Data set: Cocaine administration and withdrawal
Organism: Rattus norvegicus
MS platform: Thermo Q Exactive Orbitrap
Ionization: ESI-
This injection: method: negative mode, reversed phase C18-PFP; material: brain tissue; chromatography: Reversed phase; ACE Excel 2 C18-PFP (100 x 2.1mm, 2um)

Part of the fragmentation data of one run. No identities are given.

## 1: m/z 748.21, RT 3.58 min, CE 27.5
714.49:100 703.48:64 732.47:48 736.79:20 689.09:15 699.10:9 667.19:8 710.76:8 708.34:7 709.80:6

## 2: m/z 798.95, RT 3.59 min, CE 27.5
765.29:100 754.24:50 783.38:24 787.78:17 775.63:16 754.92:11 760.61:11 782.60:7 761.33:6 750.01:5

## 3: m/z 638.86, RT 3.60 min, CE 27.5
603.30:100 626.35:70 516.87:48 611.97:45 626.98:26 630.00:18 599.57:11 612.70:9 617.73:9 622.97:5

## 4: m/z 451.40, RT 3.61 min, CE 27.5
225.16:100 433.38:56 434.40:14 367.29:12 226.16:10 351.34:4

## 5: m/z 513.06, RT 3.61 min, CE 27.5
451.36:100 495.42:11 468.48:5 496.22:5

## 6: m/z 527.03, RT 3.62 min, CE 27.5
451.45:100 483.17:26 509.21:20 508.25:16 482.26:16 398.19:12 333.28:11 511.15:8 368.24:7 394.12:7

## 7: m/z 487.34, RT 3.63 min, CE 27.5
412.29:100 451.35:95 443.53:37 469.20:36 425.50:30 411.42:27 452.33:22 468.36:18 442.18:15 323.81:10

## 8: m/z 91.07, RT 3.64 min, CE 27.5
90.97:100 70.96:10 58.94:7 89.08:5

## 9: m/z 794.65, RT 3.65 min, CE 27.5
785.71:100 786.54:8 776.26:8 777.25:7 742.44:7

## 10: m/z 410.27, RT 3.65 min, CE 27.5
392.20:100 263.03:56 281.08:49 128.07:32 393.36:21 219.15:11 264.19:8 282.18:6 348.28:6 366.34:5

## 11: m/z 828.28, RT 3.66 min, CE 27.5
768.65:100 717.08:64 726.22:44 811.81:33 764.12:33 708.56:29 717.89:29 773.44:29 815.26:29 816.67:27

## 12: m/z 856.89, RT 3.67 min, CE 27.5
797.05:100 792.86:22 717.02:16 801.96:16 801.23:5

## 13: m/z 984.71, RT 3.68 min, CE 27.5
909.68:100 966.63:94 967.46:26 901.09:22 900.39:18 910.50:16 918.26:12 927.28:12 918.92:5

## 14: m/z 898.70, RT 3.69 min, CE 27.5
876.61:100 861.63:38 877.49:14 854.96:11 862.44:10 854.32:6 839.52:4 867.72:4

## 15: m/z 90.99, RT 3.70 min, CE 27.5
90.86:100 70.97:8 58.98:8 89.02:5

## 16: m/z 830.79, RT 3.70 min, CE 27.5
771.08:100 797.13:34 775.43:33 741.85:13 815.16:12 766.83:10 797.85:6 771.97:5 798.46:5 708.32:5

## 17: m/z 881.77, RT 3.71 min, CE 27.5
848.05:100 821.81:60 792.91:39 826.75:20 826.03:15 843.67:13 848.84:12 708.59:7 867.81:6

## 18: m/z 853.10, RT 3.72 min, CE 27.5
819.79:100 797.86:26 815.10:22 793.28:18 819.12:14 764.05:13 708.55:12 775.64:10 810.61:10 776.51:5

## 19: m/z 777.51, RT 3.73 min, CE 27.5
761.96:100 757.67:25 717.03:15 762.85:14 725.84:7 483.82:6 766.29:5 763.87:5

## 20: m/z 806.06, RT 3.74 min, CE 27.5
790.58:100 786.14:14 795.13:11 791.54:4 786.82:4

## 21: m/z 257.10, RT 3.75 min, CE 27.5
239.18:100 195.13:46 240.14:14 196.22:6

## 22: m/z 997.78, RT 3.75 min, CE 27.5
774.14:100 745.67:33 775.13:22 719.46:10 765.36:10 988.34:8 831.58:7 989.17:7 898.55:7 897.61:6

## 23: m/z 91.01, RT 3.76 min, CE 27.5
90.97:100 70.83:6 58.86:6 88.95:2

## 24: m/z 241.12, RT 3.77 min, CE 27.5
198.00:100 199.06:11 241.14:4

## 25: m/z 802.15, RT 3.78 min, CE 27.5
768.93:100 758.09:57 786.74:48 775.62:33 757.37:15 764.36:14 790.49:7 782.20:6 753.39:6 776.73:6

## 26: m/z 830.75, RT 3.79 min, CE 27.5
786.49:100 815.27:96 797.05:65 797.66:62 785.80:14 815.97:14 819.79:14 792.90:9 775.52:7 810.98:7

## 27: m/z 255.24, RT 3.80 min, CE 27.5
174.94:100 175.97:16 237.15:15 182.86:9 211.13:7 255.36:6

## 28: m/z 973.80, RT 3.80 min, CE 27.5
749.94:100 778.32:88 779.01:84 750.61:71 714.39:37 779.72:22 874.57:19 873.82:18 955.73:17 826.93:16

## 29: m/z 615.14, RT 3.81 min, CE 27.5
581.71:100 599.45:29 570.79:10 604.11:8 598.81:8 601.40:8 423.49:7 577.22:6 603.47:5

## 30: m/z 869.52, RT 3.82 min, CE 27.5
738.39:100 739.51:35 694.38:5 659.46:5 618.46:4

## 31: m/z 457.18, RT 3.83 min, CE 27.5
345.10:100 377.19:91 375.11:52 343.11:20 378.20:20 346.22:18 313.06:17 376.30:13 311.22:5

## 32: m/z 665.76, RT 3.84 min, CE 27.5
632.46:100 652.14:7 627.88:5

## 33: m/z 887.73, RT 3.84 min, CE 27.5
843.49:100 825.71:41 875.72:30 869.90:23 837.58:19 487.29:18 865.70:16 869.25:14 826.52:12 871.97:11

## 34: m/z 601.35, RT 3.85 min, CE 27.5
431.28:100 432.36:21 583.25:10 186.95:8

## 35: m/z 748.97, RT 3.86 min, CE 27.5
663.00:100 663.89:21 715.27:17 422.02:10 441.77:9 654.24:6 431.67:5 692.99:4

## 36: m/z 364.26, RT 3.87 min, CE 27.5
332.07:100 349.17:35 288.09:33 235.07:28 127.00:24 256.12:21 289.10:20 333.19:17 300.13:17 320.17:17

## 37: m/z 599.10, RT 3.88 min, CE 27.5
421.81:100 441.61:98 431.59:53 550.22:16 435.63:16 442.31:15 436.36:12 425.81:12 432.37:12 576.43:10

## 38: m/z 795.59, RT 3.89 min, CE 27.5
756.11:100 757.05:22 715.24:18 783.40:15 779.88:14 781.60:12 740.78:12 503.83:10 780.75:10 778.65:10

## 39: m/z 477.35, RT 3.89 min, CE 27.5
391.29:100 415.26:65 459.33:52 392.26:22 416.37:17 460.35:12

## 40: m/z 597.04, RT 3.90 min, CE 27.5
585.89:100 578.39:26 584.82:19 581.46:17 563.83:10 580.38:7 556.06:7 423.34:6 574.15:6

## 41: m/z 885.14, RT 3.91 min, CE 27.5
851.59:100 825.18:47 774.26:35 829.84:35 847.01:25 825.88:22 796.32:21 708.63:20 766.57:15 775.93:14

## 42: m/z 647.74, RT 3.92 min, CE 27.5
635.62:100 614.46:35 631.26:31 628.22:15 629.02:14 607.26:10 606.48:7 632.67:5 634.28:5 599.16:5

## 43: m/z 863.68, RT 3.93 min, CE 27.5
847.85:100 843.84:37 841.75:35 837.79:28 853.57:22 809.35:17 854.34:12 799.62:12 803.42:11 838.64:10

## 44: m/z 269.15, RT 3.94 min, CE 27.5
225.14:100

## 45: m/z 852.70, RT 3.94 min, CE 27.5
838.01:100 841.95:74 842.68:28 836.85:24 834.54:14 833.56:14 787.61:13 828.52:12 840.68:12 843.42:10

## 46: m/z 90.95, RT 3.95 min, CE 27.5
90.94:100 71.05:6 89.02:5 59.02:4

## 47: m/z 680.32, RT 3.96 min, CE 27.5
669.23:100 661.55:7

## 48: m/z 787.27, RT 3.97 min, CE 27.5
771.76:100 768.64:53 764.46:50 775.85:23 769.37:18 774.97:15 772.69:14 763.83:14 742.76:13 756.62:8

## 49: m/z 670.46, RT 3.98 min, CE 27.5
657.02:100 637.54:77 643.44:71 654.67:63 633.95:53 482.42:48 658.09:27 651.39:26 639.88:23 631.13:21

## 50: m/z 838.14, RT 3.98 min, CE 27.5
825.93:100 821.59:90 822.88:65 818.63:52 770.75:21 782.66:20 804.30:18 775.08:17 824.70:17 778.35:17

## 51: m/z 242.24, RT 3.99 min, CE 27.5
225.07:100 181.05:57 226.12:10 182.10:6 197.16:5

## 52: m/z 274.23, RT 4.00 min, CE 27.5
230.12:100 231.20:14 200.04:10

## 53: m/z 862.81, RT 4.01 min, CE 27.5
818.46:100 839.51:37 850.64:32 840.61:18 766.67:18 836.02:17 844.45:15 812.68:13 787.81:13 487.21:12

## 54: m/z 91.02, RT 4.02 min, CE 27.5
90.95:100 70.99:8 58.99:5 88.86:3

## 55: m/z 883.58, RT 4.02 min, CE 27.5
752.51:100 753.53:40 708.36:5

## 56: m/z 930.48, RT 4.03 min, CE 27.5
886.04:100 912.41:57 889.69:42 886.95:20 918.31:18 880.48:16 843.30:14 890.54:13 908.60:12 487.25:12

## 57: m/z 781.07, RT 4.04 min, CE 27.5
662.99:100 663.91:19 766.47:10 648.10:9 765.45:8 767.56:8 721.41:8 764.51:7 653.86:6 744.92:6

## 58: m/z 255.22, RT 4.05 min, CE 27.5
237.16:100 255.33:62 210.14:53 211.08:32 183.05:23 219.61:19 212.21:18 154.02:17 235.92:16 120.84:16

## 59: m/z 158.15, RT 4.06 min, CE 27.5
158.21:100

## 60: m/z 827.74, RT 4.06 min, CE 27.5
756.65:100 755.88:86 741.03:23 815.67:18 779.52:12 815.00:12 778.80:11 483.76:10 747.23:10 767.89:8
